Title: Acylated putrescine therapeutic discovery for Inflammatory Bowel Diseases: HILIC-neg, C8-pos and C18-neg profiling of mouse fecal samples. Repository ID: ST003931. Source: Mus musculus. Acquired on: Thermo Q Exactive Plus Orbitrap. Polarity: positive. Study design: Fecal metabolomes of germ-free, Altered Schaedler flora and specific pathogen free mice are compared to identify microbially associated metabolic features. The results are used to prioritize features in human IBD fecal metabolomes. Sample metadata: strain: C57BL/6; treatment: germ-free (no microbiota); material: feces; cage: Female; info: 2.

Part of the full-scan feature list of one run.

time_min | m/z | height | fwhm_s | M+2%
4.98 | 255.195 | 5.8e5 | 5 | -
4.98 | 395.355 | 5.3e5 | 3 | -
4.98 | 388.332 | 5.2e5 | 7 | -
4.98 | 733.549 | 5.0e5 | 5 | -
4.98 | 257.174 | 4.6e5 | 4 | -
4.98 | 601.434 | 4.2e5 | 3 | -
4.98 | 267.195 | 3.4e5 | 6 | -
4.99 | 482.404 | 1.5e6 | 7 | -
4.99 | 337.329 | 1.2e6 | 7 | -
4.99 | 578.418 | 8.0e5 | 3 | -
4.99 | 527.434 | 3.4e5 | 5 | -
4.99 | 287.237 | 1.2e6 | 3 | -
4.99 | 666.470 | 1.1e6 | 6 | -
4.99 | 271.190 | 5.4e5 | 5 | -
4.99 | 454.255 | 4.1e5 | 3 | -
5.00 | 644.457 | 1.4e6 | 4 | -
5.00 | 350.326 | 8.1e5 | 6 | -
5.00 | 361.273 | 7.2e5 | 4 | -
5.00 | 758.573 | 5.6e5 | 3 | -
5.00 | 400.377 | 4.5e5 | 3 | -
5.00 | 462.297 | 4.5e5 | 3 | -
5.00 | 269.226 | 4.2e5 | 3 | -
5.00 | 402.268 | 1.2e6 | 7 | -
5.00 | 377.233 | 5.3e5 | 4 | -
5.00 | 289.273 | 4.8e5 | 5 | -
5.00 | 600.431 | 1.3e6 | 5 | -
5.00 | 411.326 | 1.1e6 | 10 | -
5.00 | 526.431 | 1.1e6 | 9 | -
5.00 | 333.299 | 4.3e5 | 11 | -
5.00 | 304.284 | 3.1e5 | 9 | -
5.01 | 763.009 | 4.7e5 | 3 | -
5.01 | 702.534 | 3.3e5 | 3 | -
5.01 | 422.275 | 3.3e5 | 3 | -
5.01 | 1096.838 | 3.3e5 | 3 | -
5.01 | 578.919 | 4.7e5 | 4 | -
5.01 | 420.276 | 3.3e5 | 5 | -
5.02 | 658.508 | 4.8e5 | 7 | -
5.02 | 462.243 | 3.0e5 | 3 | -
5.03 | 421.272 | 1.4e6 | 5 | -
5.03 | 300.289 | 1.3e6 | 5 | -
5.03 | 636.441 | 3.6e5 | 4 | -
5.03 | 372.348 | 3.8e5 | 5 | -
5.04 | 328.266 | 9.1e5 | 13 | -
5.04 | 346.277 | 7.8e5 | 11 | -
5.04 | 614.483 | 6.4e5 | 7 | -
5.04 | 394.352 | 1.4e6 | 11 | -
5.04 | 570.457 | 8.9e5 | 7 | -
5.04 | 348.274 | 7.5e5 | 4 | -
5.04 | 251.236 | 3.9e5 | 4 | -
5.04 | 509.270 | 4.5e5 | 5 | -
5.04 | 385.378 | 3.6e5 | 3 | -
5.04 | 371.100 | 3.3e5 | 6 | -
5.05 | 343.284 | 1.7e6 | 4 | -
5.05 | 325.273 | 7.9e5 | 4 | -
5.05 | 671.455 | 4.4e5 | 3 | -
5.05 | 610.540 | 3.5e5 | 4 | -
5.05 | 724.491 | 6.7e5 | 5 | -
5.06 | 677.472 | 4.2e5 | 3 | -
5.06 | 703.507 | 4.0e5 | 6 | -
5.06 | 229.199 | 3.6e5 | 20 | -
5.06 | 480.308 | 1.5e6 | 4 | -
5.06 | 365.266 | 8.2e5 | 5 | -
5.06 | 417.278 | 4.4e5 | 5 | -
5.06 | 681.493 | 4.2e5 | 5 | -
5.06 | 341.304 | 3.8e5 | 6 | -
5.06 | 595.402 | 3.8e5 | 3 | -
5.07 | 317.178 | 1.4e6 | 5 | -
5.07 | 323.195 | 1.3e6 | 4 | -
5.07 | 301.213 | 1.3e6 | 3 | -
5.07 | 279.231 | 7.1e5 | 4 | -
5.07 | 320.258 | 6.5e5 | 3 | -
5.07 | 617.384 | 6.2e5 | 2 | -
5.07 | 614.429 | 4.1e5 | 2 | -
5.07 | 724.994 | 6.5e5 | 4 | -
5.08 | 385.166 | 6.0e5 | 5 | -
5.08 | 244.190 | 5.3e5 | 18 | -
5.08 | 298.274 | 3.6e5 | 4 | -
5.08 | 399.181 | 3.0e5 | 5 | -
5.08 | 511.519 | 1.2e6 | 3 | -
5.08 | 469.345 | 1.2e6 | 5 | -
5.08 | 748.505 | 5.8e5 | 5 | -
5.08 | 237.074 | 5.2e5 | 7 | -
5.09 | 287.305 | 4.3e5 | 4 | -
5.09 | 428.373 | 9.9e5 | 4 | -
5.09 | 748.003 | 5.8e5 | 6 | -
5.10 | 296.219 | 4.5e5 | 8 | -
5.10 | 520.282 | 6.9e5 | 4 | 35
5.10 | 491.327 | 4.2e5 | 4 | -
5.11 | 715.528 | 1.0e6 | 5 | -
5.11 | 608.522 | 1.1e6 | 4 | 9
5.11 | 503.255 | 4.4e5 | 4 | -
5.12 | 422.326 | 6.8e5 | 4 | -
5.12 | 359.315 | 3.3e5 | 13 | -
5.12 | 427.281 | 1.7e6 | 3 | -
5.12 | 716.531 | 4.5e5 | 5 | -
5.12 | 710.573 | 4.4e5 | 8 | -
5.12 | 405.299 | 8.3e5 | 3 | -
5.12 | 626.426 | 3.1e5 | 4 | -
5.13 | 270.279 | 8.8e5 | 5 | -
5.13 | 770.016 | 6.6e5 | 5 | -
